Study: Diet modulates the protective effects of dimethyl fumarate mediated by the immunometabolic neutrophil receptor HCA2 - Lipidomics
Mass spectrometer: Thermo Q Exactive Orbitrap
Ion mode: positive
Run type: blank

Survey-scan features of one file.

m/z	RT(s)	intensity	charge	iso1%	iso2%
340.157	1259	2.7e4	-	-	-
832.796	1259	2.7e4	-	-	-
407.332	1259	2.6e4	-	-	-
845.799	1259	2.5e4	-	-	-
505.441	1259	2.4e4	-	-	-
1128.791	1261	3.0e4	-	-	-
608.548	1261	2.7e4	-	-	-
468.390	1262	3.5e4	-	-	-
896.880	1263	2.7e4	-	-	-
786.762	1264	3.3e4	-	-	-
912.661	1264	3.2e4	-	-	-
522.513	1264	3.2e4	-	-	-
871.846	1266	3.2e4	-	-	-
941.819	1266	2.9e4	-	-	-
885.634	1267	3.4e4	-	-	-
540.448	1267	3.1e4	-	-	-
655.853	1267	3.1e4	-	-	-
337.074	1267	2.6e4	-	-	-
643.526	1270	3.3e4	-	-	-
490.426	1270	3.2e4	-	-	-
570.458	1270	3.1e4	-	-	-
692.642	1270	2.6e4	-	-	-
856.599	1270	2.6e4	-	-	-
679.602	1270	2.5e4	-	-	-
959.653	1273	2.7e4	-	-	-
807.725	1274	2.9e4	-	-	-
339.345	1277	3.4e4	-	-	-
961.844	1277	3.4e4	-	-	-
995.791	1279	3.4e4	-	-	-
758.867	1279	3.2e4	-	-	-
811.614	1279	2.7e4	-	-	-
633.614	1280	2.7e4	-	-	-
1063.776	1280	2.3e4	-	-	-
608.394	1281	2.7e4	-	-	-
636.580	1281	2.7e4	-	-	-
1507.934	1282	3.3e4	2	97	-
791.829	1282	2.9e4	-	-	-
610.184	1282	2.3e4	-	-	-
776.836	1282	2.3e4	-	-	-
897.875	1284	3.0e4	-	-	-
536.165	1284	2.3e4	-	-	-
717.707	1285	3.4e4	-	-	-
834.793	1285	3.0e4	-	-	-
951.848	1285	2.9e4	-	-	-
925.762	1285	2.8e4	-	-	-
948.874	1286	2.3e4	-	-	-
621.601	1289	3.3e4	-	-	-
391.284	1289	3.0e4	-	-	-
546.832	1289	2.7e4	-	-	-
333.146	1289	2.2e4	-	-	-
625.121	1289	1.9e4	-	-	-
552.486	1290	3.3e4	-	-	-
762.820	1290	3.1e4	-	-	-
987.820	1290	2.8e4	-	-	-
505.863	1290	2.7e4	-	-	-
651.572	1291	3.4e4	-	-	-
744.910	1293	2.5e4	-	-	-
505.442	1296	3.2e4	-	-	-
1877.530	1296	3.1e4	2	188	-
944.865	1296	3.0e4	-	-	-
394.347	1296	2.9e4	-	-	-
828.894	1296	2.4e4	-	-	-
608.549	1296	2.3e4	-	-	-
681.484	1297	2.6e4	-	-	-
608.395	1298	2.7e4	-	-	-
516.905	1298	2.5e4	-	-	-
1091.005	1300	2.5e4	-	-	-
912.665	1301	3.2e4	-	-	-
587.866	1301	2.8e4	-	-	-
655.854	1301	2.7e4	-	-	-
814.790	1301	2.7e4	-	-	-
757.779	1301	2.6e4	-	-	-
858.892	1301	2.4e4	-	-	-
465.101	1301	2.3e4	-	-	-
940.697	1301	2.2e4	-	-	-
481.444	1302	3.3e4	-	-	-
385.178	1302	2.8e4	-	-	-
614.820	1302	2.2e4	-	-	-
871.848	1304	3.0e4	-	-	-
677.664	1304	2.4e4	-	-	-
682.808	1304	2.4e4	-	-	-
720.675	1305	2.5e4	-	-	-
845.804	1306	2.7e4	-	-	-
786.759	1309	3.5e4	-	-	-
911.914	1309	3.4e4	-	-	-
357.147	1309	3.2e4	-	-	-
638.947	1309	2.2e4	-	-	-
664.611	1309	1.9e4	-	-	-
775.735	1310	2.8e4	-	-	-
685.205	1310	2.6e4	-	-	-
651.573	1310	2.1e4	-	-	-
937.007	1312	2.7e4	-	-	-
928.913	1312	2.7e4	-	-	-
857.889	1313	3.1e4	-	-	-
925.899	1315	2.4e4	-	-	-
546.832	1315	2.2e4	-	-	-
973.951	1315	1.9e4	-	-	-
2500.161	1317	2.7e4	1	170	-
422.882	1317	2.0e4	-	-	-
2614.193	1320	3.4e4	-	-	-
981.962	1320	2.4e4	-	-	-
2649.706	1321	3.4e4	1	132	-
954.847	1321	2.6e4	-	-	-
1116.771	1321	2.3e4	-	-	-
880.945	1321	1.8e4	-	-	-
971.940	1322	2.3e4	-	-	-
1010.998	1322	1.8e4	-	-	-
1118.763	1322	1.7e4	-	-	-
956.945	1324	2.6e4	-	-	-
991.869	1324	2.5e4	-	-	-
1142.807	1325	2.1e4	-	-	-
476.133	1325	2.1e4	-	-	-
764.811	1327	2.6e4	-	-	-
399.326	1327	1.8e4	-	-	-
858.872	1328	3.1e4	-	-	-
568.482	1328	1.7e4	-	-	-
964.871	1329	2.3e4	-	-	-
681.485	1329	2.2e4	-	-	-
448.918	1329	1.8e4	-	-	-
1155.815	1331	2.0e4	-	-	-
919.816	1331	1.9e4	-	-	-
636.581	1332	2.3e4	-	-	-
649.634	1332	2.2e4	-	-	-
443.206	1332	2.0e4	-	-	-
952.805	1332	1.9e4	-	-	-
1101.033	1335	1.9e4	-	-	-
1050.772	1335	1.8e4	-	-	-
818.785	1337	2.3e4	-	-	-
1014.941	1337	2.1e4	1	93	-
931.931	1339	2.5e4	-	-	-
411.094	1339	2.4e4	-	-	-
534.476	1339	2.1e4	-	-	-
614.485	1340	2.2e4	-	-	-
958.826	1340	2.1e4	-	-	-
371.316	1340	1.8e4	-	-	-
611.505	1340	1.7e4	-	-	-
1043.808	1340	1.6e4	-	-	-
465.101	1340	1.6e4	-	-	-
524.455	1341	1.7e4	-	-	-
959.963	1343	2.4e4	-	-	-
831.866	1343	2.3e4	-	-	-
996.011	1343	2.1e4	-	-	-
843.828	1343	2.0e4	-	-	-
1076.988	1343	1.9e4	-	-	-
966.040	1343	1.7e4	-	-	-
1062.804	1343	1.6e4	-	-	-
1002.942	1344	3.4e4	1	94	-
608.550	1344	2.3e4	-	-	-
1246.767	1344	2.3e4	-	-	-
1038.030	1344	1.9e4	-	-	-
1007.899	1345	2.2e4	-	-	-
883.773	1345	1.7e4	-	-	-
437.876	1347	1.8e4	-	-	-
639.537	1347	1.7e4	-	-	-
926.910	1347	1.6e4	-	-	-
542.928	1347	1.5e4	-	-	-
701.662	1348	1.9e4	-	-	-
785.812	1349	2.0e4	-	-	-
922.756	1349	2.0e4	-	-	-
802.869	1349	1.9e4	-	-	-
1020.792	1349	1.7e4	-	-	-
857.889	1351	3.3e4	-	-	-
1050.772	1351	2.2e4	-	-	-
999.972	1351	2.2e4	-	-	-
1049.763	1351	2.0e4	-	-	-
1090.813	1351	1.8e4	-	-	-
867.881	1352	2.1e4	-	-	-
1042.974	1352	1.8e4	-	-	-
465.101	1352	1.6e4	-	-	-
1016.959	1353	3.1e4	-	-	-
995.901	1353	2.9e4	1	57	-
1036.761	1353	2.6e4	-	-	-
849.777	1353	2.2e4	-	-	-
1009.808	1353	2.0e4	-	-	-
831.867	1353	1.9e4	-	-	-
614.903	1353	1.7e4	-	-	-
766.808	1353	1.6e4	-	-	-
562.508	1353	1.5e4	-	-	-
908.976	1355	2.8e4	-	-	-
841.874	1355	2.1e4	-	-	-
954.929	1355	2.0e4	-	-	-
911.808	1355	2.0e4	-	-	-
1010.997	1355	1.9e4	-	-	-
590.539	1355	1.8e4	-	-	-
1012.004	1356	3.3e4	-	-	-
981.775	1358	2.5e4	-	-	-
538.539	1358	1.7e4	-	-	-
813.844	1359	3.2e4	-	-	-
941.817	1359	2.2e4	-	-	-
909.978	1359	2.1e4	-	-	-
619.528	1359	1.8e4	-	-	-
301.141	1359	1.8e4	-	-	-
967.978	1360	2.3e4	-	-	-
1004.956	1362	2.7e4	1	87	-
600.469	1362	2.3e4	-	-	-
1031.978	1362	2.1e4	-	-	-
1020.793	1363	1.8e4	-	-	-
775.736	1363	1.6e4	-	-	-
685.205	1364	2.6e4	-	-	-
1062.803	1366	2.4e4	-	-	-
